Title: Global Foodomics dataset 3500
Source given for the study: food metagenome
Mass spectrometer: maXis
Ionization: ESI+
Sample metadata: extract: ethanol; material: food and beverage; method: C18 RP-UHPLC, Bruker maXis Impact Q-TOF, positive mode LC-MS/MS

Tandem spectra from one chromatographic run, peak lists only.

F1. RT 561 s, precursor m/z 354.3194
m/z	relative abundance [%]
86.0977	8
125.0009	17
184.0734	100
185.0763	6
208.2071	23
209.2122	3
234.2247	3
236.2378	22
237.2415	4
284.2942	3

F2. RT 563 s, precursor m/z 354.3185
m/z	relative abundance [%]
86.0967	10
98.9843	2
124.9997	21
184.0742	100
185.0762	8
208.2068	35
209.2111	5
234.2292	3
236.2372	30
237.2433	8
312.3247	2

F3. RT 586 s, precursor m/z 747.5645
m/z	relative abundance [%]
95.0865	2
109.1009	2
184.0742	8
263.2377	4
267.2680	3
306.2803	7
310.3099	3
337.2729	3
341.3046	3
601.5197	3
602.5232	11
603.5330	100
604.5371	41
605.5422	12

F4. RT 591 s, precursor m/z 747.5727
m/z	relative abundance [%]
184.0739	10
263.2373	5
265.2514	2
267.2693	3
306.2798	7
307.2834	2
310.3121	4
337.2742	3
601.5166	3
602.5219	9
603.5331	100
604.5381	47
605.5441	12
606.5482	4

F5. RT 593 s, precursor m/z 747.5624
m/z	relative abundance [%]
95.0866	3
109.1015	2
184.0736	10
263.2370	4
267.2677	4
306.2802	8
310.3116	4
337.2772	3
341.3076	3
602.5214	7
603.5331	100
604.5377	42
605.5453	13
606.5518	4

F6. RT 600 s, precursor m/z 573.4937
m/z	relative abundance [%]
573.4077	3
573.4974	100

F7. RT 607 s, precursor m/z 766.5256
m/z	relative abundance [%]
120.9664	21
164.0088	68
184.0736	100
185.0780	18
186.0783	10
601.5185	38
602.5212	17
623.5030	48
624.5055	22
627.5344	34
721.4767	35
722.4789	14
764.5170	53
766.5325	15

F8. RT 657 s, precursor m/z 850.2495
m/z	relative abundance [%]
223.0663	23
285.0101	15
297.0844	11
299.0639	37
300.0661	12
355.0706	100
356.0705	36
357.0688	15
359.0308	39
360.0298	16
371.0993	32
373.0823	12
429.0901	18
445.1147	13

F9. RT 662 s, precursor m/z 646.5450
m/z	relative abundance [%]
296.2953	42
297.2968	8
322.3146	41
323.3183	9
646.5451	100

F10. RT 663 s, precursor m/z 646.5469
m/z	relative abundance [%]
296.2956	58
322.3083	36
646.5481	100

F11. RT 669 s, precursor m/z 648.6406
m/z	relative abundance [%]
296.2944	21
297.3011	7
322.3131	27
323.3126	7
645.5479	14
646.5527	11
648.6414	100

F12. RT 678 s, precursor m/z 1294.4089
m/z	relative abundance [%]
265.2557	3
291.2715	2
309.2799	62
310.2834	12
311.2836	2
353.3070	2
1291.4170	3
1291.9203	6
1292.4324	3
1294.4083	100

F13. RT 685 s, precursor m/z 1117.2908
m/z	relative abundance [%]
265.2571	3
307.2684	4
309.2805	23
310.2834	5
1114.3186	6
1114.7947	3
1117.2950	100

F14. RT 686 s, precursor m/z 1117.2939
m/z	relative abundance [%]
121.1042	3
307.2699	3
309.2788	18
310.2820	4
1113.7693	3
1114.8020	5
1115.3207	4
1117.2939	100

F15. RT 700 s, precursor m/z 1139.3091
m/z	relative abundance [%]
309.2794	13
310.2929	4
1139.3082	100

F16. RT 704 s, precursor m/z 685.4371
m/z	relative abundance [%]
683.6606	2
685.4362	100

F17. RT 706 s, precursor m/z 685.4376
m/z	relative abundance [%]
685.3071	1
685.4370	100

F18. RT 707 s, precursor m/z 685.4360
m/z	relative abundance [%]
685.4366	100

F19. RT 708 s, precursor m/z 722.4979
m/z	relative abundance [%]
495.2672	7
496.2700	2
551.3295	10
552.3290	3
607.3926	10
608.3942	4
663.4546	8
664.4590	4
685.4370	100
686.4404	22

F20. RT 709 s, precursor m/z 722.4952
m/z	relative abundance [%]
495.2650	11
551.3287	10
552.3327	4
607.3909	11
608.3931	3
663.4495	4
664.4575	5
685.4374	100
686.4409	29

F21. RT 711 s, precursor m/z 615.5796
m/z	relative abundance [%]
613.5648	51
615.5811	100

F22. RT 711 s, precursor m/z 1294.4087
m/z	relative abundance [%]
265.2521	2
283.2625	1
309.2366	1
309.2808	29
310.2845	9
311.2872	1
658.4603	1
1291.4298	3
1291.9287	4
1292.4248	3
1294.4088	100

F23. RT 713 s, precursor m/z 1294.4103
m/z	relative abundance [%]
265.2514	2
307.2652	1
309.2809	34
310.2828	7
311.2884	2
701.4847	1
1259.8877	1
1291.4186	2
1291.9435	3
1292.4064	3
1292.8904	1
1294.4094	100

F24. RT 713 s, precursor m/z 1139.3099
m/z	relative abundance [%]
309.2813	12
1136.8119	5
1139.3103	100

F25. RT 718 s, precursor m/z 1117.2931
m/z	relative abundance [%]
307.2651	3
309.2813	15
310.2831	4
615.5009	4
1114.3042	3
1115.3198	3
1117.2952	100

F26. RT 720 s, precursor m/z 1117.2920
m/z	relative abundance [%]
309.2802	6
310.2834	4
1113.7800	3
1114.8091	4
1117.2935	100

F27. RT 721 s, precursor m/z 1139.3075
m/z	relative abundance [%]
307.2641	4
309.2814	16
310.2837	2
1136.3555	2
1136.8254	2
1139.3071	100

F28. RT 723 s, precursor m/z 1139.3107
m/z	relative abundance [%]
307.2586	3
309.2819	15
1139.3088	100

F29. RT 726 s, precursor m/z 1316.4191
m/z	relative abundance [%]
121.0993	2
265.2577	2
309.2805	31
310.2825	7
311.2977	2
746.5128	1
1312.9167	1
1313.9495	4
1314.4482	3
1316.4210	100

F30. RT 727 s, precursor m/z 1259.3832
m/z	relative abundance [%]
283.2661	8
284.2668	3
309.2802	27
310.2821	8
311.2892	2
1256.9161	2
1257.4148	2
1259.3842	100

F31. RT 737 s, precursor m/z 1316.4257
m/z	relative abundance [%]
309.2808	23
310.2830	6
311.2895	2
353.3126	1
1313.9464	4
1314.4408	3
1316.4200	100

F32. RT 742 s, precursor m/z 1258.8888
m/z	relative abundance [%]
283.2651	10
309.2804	27
310.2859	7
1255.3828	3
1256.3931	3
1256.9125	3
1257.3768	3
1258.8873	100

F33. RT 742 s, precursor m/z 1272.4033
m/z	relative abundance [%]
309.2816	24
310.2843	7
1268.3986	4
1268.8932	6
1269.4108	4
1269.8909	5
1270.3875	4
1272.3958	100

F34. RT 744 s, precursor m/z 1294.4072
m/z	relative abundance [%]
265.2539	2
309.2795	23
310.2841	5
311.2869	1
335.2926	1
525.3776	1
613.4296	1
657.4581	1
701.4867	1
1260.3870	1
1291.4181	2
1291.9261	2
1292.4329	4
1294.4093	100

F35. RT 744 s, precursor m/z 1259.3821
m/z	relative abundance [%]
283.2628	5
309.2802	18
310.2817	5
1256.4211	2
1256.9084	3
1257.4181	2
1257.4930	2
1259.3861	100

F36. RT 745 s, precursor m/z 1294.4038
m/z	relative abundance [%]
247.2491	1
265.2513	1
309.2809	25
310.2837	4
311.2870	1
353.3025	1
657.4554	1
745.4989	1
833.5663	1
1259.3669	1
1291.4369	2
1291.9287	2
1292.4191	2
1294.4072	100

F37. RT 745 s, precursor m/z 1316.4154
m/z	relative abundance [%]
309.2788	25
310.2835	5
311.2897	1
353.3067	1
569.4002	1
1313.4379	2
1313.9332	2
1314.4453	2
1316.4186	100

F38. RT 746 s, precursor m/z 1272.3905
m/z	relative abundance [%]
309.2796	26
310.2830	6
1138.7992	2
1268.4000	6
1268.8982	7
1269.4122	5
1269.8961	3
1270.4208	4
1272.3966	100

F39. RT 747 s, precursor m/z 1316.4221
m/z	relative abundance [%]
265.2521	2
309.2789	22
310.2842	6
311.2862	1
701.4844	1
789.5381	1
1313.9170	2
1314.3940	1
1314.4581	2
1314.8969	2
1316.4205	100

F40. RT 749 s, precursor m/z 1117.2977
m/z	relative abundance [%]
309.2774	8
310.2845	2
1114.3120	2
1114.7867	3
1117.2960	100

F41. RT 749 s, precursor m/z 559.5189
m/z	relative abundance [%]
559.4163	3
559.5189	100

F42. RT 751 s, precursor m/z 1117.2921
m/z	relative abundance [%]
307.2643	3
309.2819	9
310.2800	3
1113.7839	3
1114.3108	4
1115.3353	2
1117.2968	100

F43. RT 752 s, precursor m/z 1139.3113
m/z	relative abundance [%]
309.2793	9
310.2833	3
1136.3303	2
1136.8241	2
1137.3479	2
1139.3094	100

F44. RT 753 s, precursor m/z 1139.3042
m/z	relative abundance [%]
307.2598	2
309.2792	9
1136.3156	2
1137.3297	4
1137.4049	2
1139.3092	100

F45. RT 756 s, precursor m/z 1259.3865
m/z	relative abundance [%]
265.2540	2
283.2625	7
284.2710	2
309.2799	23
310.2819	3
1256.9094	3
1259.3884	100

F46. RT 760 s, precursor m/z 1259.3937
m/z	relative abundance [%]
283.2637	7
309.2796	20
310.2835	3
1256.4045	2
1256.8499	2
1256.9032	3
1257.4082	2
1257.8914	2
1259.3900	100

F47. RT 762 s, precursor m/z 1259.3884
m/z	relative abundance [%]
265.2581	2
283.2615	5
284.2703	3
309.2803	20
310.2874	5
1255.3719	2
1256.9086	2
1257.4020	2
1259.3877	100

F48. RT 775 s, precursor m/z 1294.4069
m/z	relative abundance [%]
265.2548	2
309.2799	21
310.2793	4
311.2903	1
353.3051	1
613.4334	1
657.4633	1
1259.3837	1
1259.8877	1
1291.4170	1
1291.8740	1
1291.9304	2
1292.4355	2
1294.4086	100

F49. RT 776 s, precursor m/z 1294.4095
m/z	relative abundance [%]
247.2420	1
265.2528	2
309.2805	21
310.2838	5
353.3045	1
569.3992	1
613.4306	1
614.4269	1
657.4444	1
1259.3804	1
1291.4198	1
1291.9285	3
1292.4281	3
1294.4084	100

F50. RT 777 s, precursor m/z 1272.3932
m/z	relative abundance [%]
283.2615	2
309.2814	21
310.2836	6
657.4597	1
1268.3801	3
1268.8931	7
1269.4016	6
1269.8958	3
1270.3665	3
1270.4143	3
1270.8857	2
1272.3951	100

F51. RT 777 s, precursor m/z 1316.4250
m/z	relative abundance [%]
309.2808	25
310.2823	6
1281.9103	1
1313.4355	2
1313.9210	2
1314.4417	2
1314.8986	1
1316.4215	100

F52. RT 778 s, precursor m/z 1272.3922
m/z	relative abundance [%]
265.2597	1
309.2801	21
310.2818	6
1268.3965	4
1268.8938	5
1269.3889	2
1269.8911	2
1269.9465	2
1270.3970	2
1272.3958	100

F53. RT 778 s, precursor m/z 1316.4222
m/z	relative abundance [%]
309.2795	27
310.2849	9
569.4058	2
1314.4159	2
1316.4229	100

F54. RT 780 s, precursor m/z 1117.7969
m/z	relative abundance [%]
309.2779	9
310.2839	3
1113.8112	4
1114.8121	3
1117.7968	100

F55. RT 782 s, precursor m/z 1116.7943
m/z	relative abundance [%]
309.2784	13
1114.2906	4
1114.8086	4
1116.7928	100
